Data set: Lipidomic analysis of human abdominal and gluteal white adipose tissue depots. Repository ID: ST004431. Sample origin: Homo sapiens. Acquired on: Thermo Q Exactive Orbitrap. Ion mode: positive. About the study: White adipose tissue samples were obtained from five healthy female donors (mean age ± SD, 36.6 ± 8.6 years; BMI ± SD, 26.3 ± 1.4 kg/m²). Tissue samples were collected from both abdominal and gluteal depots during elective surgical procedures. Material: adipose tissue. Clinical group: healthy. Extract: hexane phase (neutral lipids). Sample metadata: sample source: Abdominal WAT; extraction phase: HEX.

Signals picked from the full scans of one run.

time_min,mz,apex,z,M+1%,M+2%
5.82,298.311,2.4e5,-,-,-
5.82,405.300,1.1e5,-,-,-
5.82,852.692,8.1e4,-,-,-
5.82,730.523,6.3e4,-,-,-
5.87,932.626,5.2e5,1,62,-
5.87,829.617,3.2e5,1,47,-
5.87,773.618,2.4e5,-,-,-
5.91,684.562,4.1e5,1,40,-
5.91,419.332,2.2e5,-,-,-
5.96,372.328,1.0e6,-,-,-
5.96,728.589,5.3e5,1,43,-
5.96,424.898,1.5e5,-,-,-
5.96,311.257,6.9e4,-,-,-
5.96,586.542,6.5e4,-,-,-
5.96,711.597,6.1e4,-,-,-
6.00,338.342,8.2e5,1,26,-
6.00,629.555,6.5e4,-,-,-
6.00,273.185,6.4e4,-,-,-
6.00,431.859,5.8e4,-,-,-
6.05,459.303,1.0e6,1,28,-
6.05,519.360,1.6e5,1,53,-
6.05,774.622,7.5e4,-,-,-
6.05,527.369,7.4e4,-,-,-
6.09,504.361,1.5e6,1,29,7
6.09,702.214,1.4e6,1,66,52
6.09,481.285,5.7e5,1,35,-
6.09,497.259,1.9e5,-,-,-
6.09,490.345,1.3e5,-,-,-
6.09,270.316,6.5e4,-,-,-
6.14,340.322,1.9e5,-,-,-
6.14,354.337,1.3e5,-,-,-
6.14,336.129,7.2e4,-,-,-
6.14,372.066,6.0e4,-,-,-
6.18,457.272,5.2e5,1,32,-
6.18,640.536,3.8e5,1,44,-
6.18,454.463,1.0e5,-,-,-
6.18,437.436,1.0e5,-,-,-
6.27,751.621,7.7e5,-,-,-
6.27,354.301,4.5e5,2,47,-
6.27,596.510,3.9e5,1,33,-
6.27,707.594,1.3e5,-,-,-
6.27,518.406,7.3e4,-,-,-
6.27,510.391,5.8e4,-,-,-
6.32,464.374,1.3e6,1,33,-
6.32,801.553,3.7e5,-,-,-
6.32,822.482,2.2e5,-,-,-
6.32,364.358,1.4e5,-,-,-
6.36,565.405,8.2e5,-,-,-
6.36,432.301,5.4e5,-,-,-
6.36,546.437,8.6e4,-,-,-
6.36,322.272,7.8e4,-,-,-
6.36,552.393,7.1e4,-,-,-
6.36,627.540,5.9e4,-,-,-
6.40,552.484,3.6e5,-,-,-
6.40,385.246,3.4e5,-,-,-
6.40,324.326,1.5e5,-,-,-
6.40,460.364,1.4e5,-,-,-
6.40,661.466,7.9e4,-,-,-
6.40,411.120,7.4e4,-,-,-
6.40,768.707,6.9e4,-,-,-
6.45,423.327,3.7e5,-,-,-
6.45,326.342,3.1e5,-,-,-
6.45,656.510,1.5e5,-,-,-
6.45,509.461,1.1e5,-,-,-
6.45,551.393,9.6e4,-,-,-
6.45,916.797,5.8e4,-,-,-
6.49,525.311,1.4e6,1,34,-
6.49,450.337,1.1e6,1,35,-
6.49,472.319,5.8e5,-,-,-
6.49,257.100,1.1e5,-,-,-
6.49,399.347,8.1e4,-,-,-
6.49,407.314,7.9e4,-,-,-
6.49,855.740,7.6e4,-,-,-
6.49,280.891,6.1e4,-,-,-
6.49,261.093,5.6e4,-,-,-
6.54,294.241,1.2e5,-,-,-
6.54,259.133,9.0e4,-,-,-
6.54,312.253,7.9e4,-,-,-
6.54,792.709,6.0e4,-,-,-
6.58,554.442,6.7e5,-,-,-
6.58,508.458,3.4e5,-,-,-
6.58,365.278,9.7e4,-,-,-
6.58,330.264,9.6e4,-,-,-
6.58,391.830,6.8e4,-,-,-
6.62,513.390,2.3e5,-,-,-
6.62,496.473,2.0e5,-,-,-
6.62,288.254,8.8e4,-,-,-
6.62,293.174,8.6e4,-,-,-
6.62,265.180,7.7e4,-,-,-
6.62,507.368,6.5e4,-,-,-
6.67,306.852,1.8e5,-,-,-
6.67,447.384,1.6e5,-,-,-
6.67,273.262,1.4e5,-,-,-
6.67,683.367,8.6e4,-,-,-
6.67,469.394,7.2e4,-,-,-
6.67,257.190,6.8e4,-,-,-
6.71,502.411,3.1e5,1,34,-
6.71,518.433,1.8e5,-,-,-
6.71,881.758,1.3e5,-,-,-
6.71,553.488,1.2e5,-,-,-
6.71,618.349,1.1e5,-,-,-
6.71,453.862,8.0e4,-,-,-
6.71,907.775,7.7e4,-,-,-
6.71,327.346,7.4e4,-,-,-
6.71,285.243,6.6e4,-,-,-
6.76,565.406,2.1e5,-,-,-
6.76,659.288,1.3e5,-,-,-
6.76,285.206,7.0e4,-,-,-
6.76,301.901,6.7e4,-,-,-
6.76,252.158,5.6e4,-,-,-
6.80,478.390,1.0e6,-,-,-
6.80,338.342,9.0e5,1,24,-
6.80,471.288,3.4e5,1,32,-
6.80,266.173,2.3e5,-,-,-
6.80,360.325,2.2e5,-,-,-
6.80,400.416,1.2e5,-,-,-
6.80,966.797,9.1e4,-,-,-
6.80,253.180,7.3e4,-,-,-
6.80,443.833,6.3e4,-,-,-
6.80,315.253,6.1e4,-,-,-
6.85,426.395,8.4e4,-,-,-
6.85,488.359,7.3e4,-,-,-
6.89,552.198,1.0e6,1,50,34
6.89,509.325,8.9e5,1,29,9
6.89,327.253,7.5e5,1,20,-
6.89,371.102,1.3e5,-,-,-
6.89,612.165,1.2e5,-,-,-
6.89,561.339,9.9e4,-,-,-
6.89,255.232,8.7e4,-,-,-
6.89,300.217,7.0e4,-,-,-
6.93,464.432,3.2e5,1,30,-
6.93,508.368,9.9e4,-,-,-
6.93,363.253,5.9e4,-,-,-
6.98,445.332,1.8e5,-,-,-
6.98,882.761,7.9e4,-,-,-
6.98,532.883,6.1e4,-,-,-
7.02,776.233,1.5e6,1,69,54
7.02,467.314,1.6e5,-,-,-
7.02,554.418,7.6e4,-,-,-
7.02,270.316,6.5e4,-,-,-
7.02,528.427,5.9e4,-,-,-
7.02,460.292,5.4e4,-,-,-
7.07,710.491,3.8e5,1,46,-
7.07,687.415,3.5e5,-,-,-
7.07,971.752,1.5e5,1,65,-
7.07,969.738,1.1e5,-,-,-
7.07,964.782,1.1e5,-,-,-
7.07,494.830,6.7e4,-,-,-
7.11,568.458,3.3e5,-,-,-
7.11,403.378,1.0e5,-,-,-
7.11,476.309,7.5e4,-,-,-
7.11,259.916,6.1e4,-,-,-
7.11,495.834,6.0e4,-,-,-
7.11,332.280,5.8e4,-,-,-
7.16,420.405,3.7e5,1,27,-
7.16,670.563,5.8e4,-,-,-
7.20,479.393,3.4e5,-,-,-
7.20,376.306,2.1e5,-,-,-
7.20,391.829,7.7e4,-,-,-
7.20,558.402,7.6e4,-,-,-
7.24,510.356,3.5e5,1,36,-
7.24,447.315,1.6e5,-,-,-
7.24,447.322,1.3e5,-,-,-
7.24,536.433,1.2e5,-,-,-
7.24,495.415,8.7e4,-,-,-
7.29,469.295,1.4e5,-,-,-
7.29,277.129,1.1e5,-,-,-
7.29,308.280,7.4e4,-,-,-
7.33,537.314,1.2e6,1,36,-
7.33,582.371,9.1e5,-,-,-
7.33,554.340,4.8e5,-,-,-
7.33,559.295,4.6e5,-,-,-
7.33,482.421,1.6e5,-,-,-
7.33,931.643,1.0e5,-,-,-
7.33,910.714,9.8e4,1,69,-
7.33,483.843,9.4e4,-,-,-
7.33,520.334,7.4e4,-,-,-
7.33,448.292,6.6e4,-,-,-
7.33,283.227,6.5e4,-,-,-
7.38,915.669,1.2e6,1,61,21
7.38,366.373,3.8e5,-,-,-
7.38,859.606,2.3e5,1,60,-
7.38,376.379,1.7e5,-,-,-
7.38,359.352,1.5e5,-,-,-
7.38,289.180,1.3e5,-,-,-
7.38,417.803,8.1e4,-,-,-
7.38,587.335,6.7e4,-,-,-
7.38,381.334,6.5e4,-,-,-
7.38,446.889,5.2e4,-,-,-
7.42,322.186,6.2e4,-,-,-
7.42,285.206,6.0e4,-,-,-
7.47,414.431,2.8e5,1,27,-
7.47,317.886,1.2e5,-,-,-
7.47,496.510,8.3e4,-,-,-
7.47,328.358,7.5e4,-,-,-
7.47,354.895,6.9e4,-,-,-
7.47,624.847,5.9e4,-,-,-
7.47,730.523,5.5e4,-,-,-
7.51,469.365,1.5e6,1,37,-
7.51,429.373,1.4e6,1,36,-
7.51,448.391,5.0e5,-,-,-
7.51,431.352,2.2e5,-,-,-
7.55,427.379,3.2e5,-,-,-
7.55,444.406,2.1e5,-,-,-
7.55,472.437,1.9e5,-,-,-
7.55,411.173,9.8e4,-,-,-
7.55,499.080,6.7e4,-,-,-
7.55,392.835,5.8e4,-,-,-
7.55,326.233,5.3e4,-,-,-
7.60,425.363,4.3e5,1,29,-
7.60,447.380,1.9e5,-,-,-
7.60,556.365,1.3e5,-,-,-
7.60,492.443,9.1e4,-,-,-
7.60,615.488,6.3e4,-,-,-
7.60,579.929,6.3e4,-,-,-
7.60,404.301,5.9e4,-,-,-
7.64,915.668,7.8e5,1,63,-
7.64,494.412,6.1e5,-,-,-
7.64,307.191,4.5e5,-,-,-
7.64,520.437,1.6e5,-,-,-
7.64,470.421,1.4e5,-,-,-
7.64,966.797,9.6e4,-,-,-
7.64,780.671,8.6e4,-,-,-
7.64,375.844,8.3e4,-,-,-
7.64,641.838,7.7e4,-,-,-
7.64,741.644,7.0e4,-,-,-
7.64,268.199,5.9e4,-,-,-
7.64,528.427,5.3e4,-,-,-
7.69,506.421,1.3e6,1,34,6
7.69,463.320,7.2e4,-,-,-
7.69,378.901,5.9e4,-,-,-
7.69,429.123,5.6e4,-,-,-
7.73,746.565,8.9e4,-,-,-
7.73,645.467,6.7e4,-,-,-
7.73,483.880,6.0e4,-,-,-
7.73,907.776,5.2e4,-,-,-
7.78,499.319,6.7e5,1,30,-
7.78,409.272,6.4e4,-,-,-
7.78,504.321,5.8e4,-,-,-
7.82,500.395,4.9e4,-,-,-
7.86,540.427,4.6e5,1,33,-
7.86,433.366,2.8e5,-,-,-
7.86,352.358,1.3e5,-,-,-
7.86,496.510,5.6e4,-,-,-
7.86,424.203,5.3e4,-,-,-
7.91,545.382,7.4e4,-,-,-
7.91,257.190,6.6e4,-,-,-
7.91,371.327,6.0e4,-,-,-
7.95,452.411,3.6e5,-,-,-
7.95,417.346,6.6e4,-,-,-
7.95,368.220,5.6e4,-,-,-
7.95,536.389,5.5e4,-,-,-
8.00,558.474,8.2e4,-,-,-
8.00,766.693,5.7e4,-,-,-
8.00,295.212,4.9e4,-,-,-
8.04,850.252,1.3e6,1,79,63
8.04,355.285,6.6e5,1,19,-
8.04,694.460,5.9e5,-,-,-
8.04,530.442,3.3e5,1,32,-
8.04,328.257,8.6e4,-,-,-
8.04,686.183,8.5e4,-,-,-
8.04,572.489,6.9e4,-,-,-
8.04,911.660,6.4e4,-,-,-
8.04,628.498,5.4e4,-,-,-
8.09,536.468,5.1e5,-,-,-
8.09,546.489,1.5e5,1,37,-
8.09,453.862,7.3e4,-,-,-
8.09,374.064,6.8e4,-,-,-
8.13,626.216,1.4e6,1,55,37
8.13,371.102,8.7e4,-,-,-
8.13,355.070,7.2e4,-,-,-
8.13,261.093,6.8e4,-,-,-
8.13,470.351,6.2e4,-,-,-
8.18,467.318,2.8e5,-,-,-
8.18,497.361,2.6e5,1,36,-
8.18,475.379,2.4e5,1,30,-
8.18,644.494,7.4e4,-,-,-
8.18,491.113,4.8e4,-,-,-
8.22,253.180,7.7e4,-,-,-
8.22,391.830,7.0e4,-,-,-
8.22,510.391,6.0e4,-,-,-
8.26,317.115,7.9e4,-,-,-
8.26,638.473,5.9e4,-,-,-
8.31,582.474,4.0e5,-,-,-
8.31,513.337,6.7e4,-,-,-
8.31,711.597,5.9e4,-,-,-
8.31,494.830,5.7e4,-,-,-
8.31,283.227,5.5e4,-,-,-
8.31,285.299,4.9e4,-,-,-
8.35,576.467,3.6e5,1,34,-
8.35,569.365,2.3e5,1,35,-
8.35,725.613,8.9e4,-,-,-
8.35,452.234,6.7e4,-,-,-
8.35,429.123,6.2e4,-,-,-
8.35,409.272,6.0e4,-,-,-
8.40,569.386,3.1e5,1,34,-
8.40,564.430,2.9e5,1,35,-
8.40,450.347,1.9e5,-,-,-
8.40,290.867,1.3e5,-,-,-
8.40,585.359,8.9e4,-,-,-
8.40,592.461,6.6e4,-,-,-
8.40,727.628,6.3e4,-,-,-
8.40,768.707,5.7e4,-,-,-
8.44,933.776,9.8e5,1,66,23
8.44,978.835,2.5e5,-,-,-
8.44,1192.805,1.5e5,1,92,-
8.44,469.393,7.4e4,-,-,-
8.44,513.389,6.5e4,-,-,-
8.44,485.361,6.5e4,-,-,-
8.44,572.435,6.5e4,-,-,-
8.44,645.468,6.3e4,-,-,-
8.49,446.372,6.7e4,-,-,-
8.53,295.212,5.1e4,-,-,-
8.58,395.332,4.0e5,-,-,-
8.58,385.873,9.8e4,-,-,-
8.62,1199.776,3.4e5,-,-,-
8.62,494.567,1.8e5,1,47,-
8.62,448.293,5.6e4,-,-,-
8.66,259.916,6.1e4,-,-,-
8.66,670.563,6.1e4,-,-,-
8.66,491.113,4.6e4,-,-,-
8.71,351.100,1.8e5,-,-,-
8.71,479.262,6.3e4,-,-,-
8.71,580.417,5.5e4,-,-,-
8.71,722.594,5.2e4,-,-,-
8.75,409.311,2.9e5,-,-,-
8.75,252.998,5.2e4,-,-,-
8.80,422.343,3.5e5,-,-,-
8.80,511.378,8.9e4,-,-,-
8.80,263.237,5.2e4,-,-,-
8.80,546.832,4.9e4,-,-,-
8.89,609.327,1.7e5,-,-,-
8.89,450.359,5.9e4,-,-,-
8.89,751.629,5.4e4,-,-,-
8.89,284.910,5.0e4,-,-,-
8.89,645.468,4.8e4,-,-,-
8.89,270.316,4.7e4,-,-,-
8.93,438.348,4.6e5,-,-,-
8.93,416.364,2.4e5,-,-,-
8.93,469.366,1.7e5,-,-,-
9.02,383.332,1.3e5,-,-,-
9.02,492.365,5.2e4,-,-,-
9.06,924.272,8.5e5,1,89,84
9.06,337.235,6.0e4,-,-,-
9.11,607.393,2.9e5,-,-,-
9.11,449.362,7.2e4,-,-,-
9.11,349.061,6.8e4,-,-,-
9.11,386.879,6.5e4,-,-,-
9.15,586.439,3.2e5,-,-,-
9.15,285.206,5.8e4,-,-,-
9.15,628.498,5.6e4,-,-,-
9.20,627.540,6.6e4,-,-,-
9.20,532.883,5.1e4,-,-,-
9.24,640.589,3.1e5,1,42,-
9.24,510.453,1.2e5,-,-,-
9.28,565.387,1.6e6,1,33,8
9.28,558.474,2.1e5,-,-,-
9.28,752.605,6.2e4,-,-,-
9.28,586.505,6.2e4,-,-,-
9.28,747.535,6.1e4,-,-,-
9.28,490.870,5.9e4,-,-,-
9.28,558.402,5.3e4,-,-,-
9.33,547.400,7.8e5,1,38,-
9.33,647.423,6.7e5,1,40,-
9.33,355.285,5.9e5,1,19,-
9.33,569.382,5.6e5,1,39,-
9.33,738.523,4.7e5,-,-,-
9.33,710.492,3.0e5,-,-,-
9.33,715.447,2.4e5,-,-,-
9.33,592.458,2.2e5,-,-,-
9.33,383.316,2.1e5,-,-,-
9.33,525.393,7.2e4,-,-,-
9.33,659.515,5.8e4,-,-,-
9.37,700.235,1.3e6,1,67,46
9.37,503.411,5.9e4,-,-,-
9.42,554.479,2.2e5,-,-,-
9.42,559.434,2.0e5,-,-,-
9.42,766.693,5.4e4,-,-,-
9.46,536.167,1.1e6,1,50,26
9.46,485.361,1.1e5,-,-,-
9.46,513.419,6.0e4,-,-,-
9.51,468.337,7.0e5,-,-,-
9.51,445.368,6.1e5,1,32,-
9.51,535.401,2.6e5,-,-,-
9.51,493.390,2.4e5,-,-,-
9.51,549.487,5.4e4,-,-,-
9.55,607.392,8.2e5,1,39,-
9.55,652.450,6.9e5,-,-,-
9.55,624.419,5.3e5,-,-,-
9.55,629.374,4.3e5,-,-,-
9.55,918.812,8.8e4,-,-,-
9.55,268.199,6.3e4,-,-,-
9.55,727.628,5.1e4,-,-,-
9.55,295.212,4.9e4,-,-,-
9.60,594.447,7.4e4,-,-,-
9.60,514.377,7.1e4,-,-,-
9.60,448.293,5.8e4,-,-,-
9.64,578.523,5.4e4,-,-,-
9.64,504.321,5.0e4,-,-,-
9.64,475.310,4.8e4,-,-,-
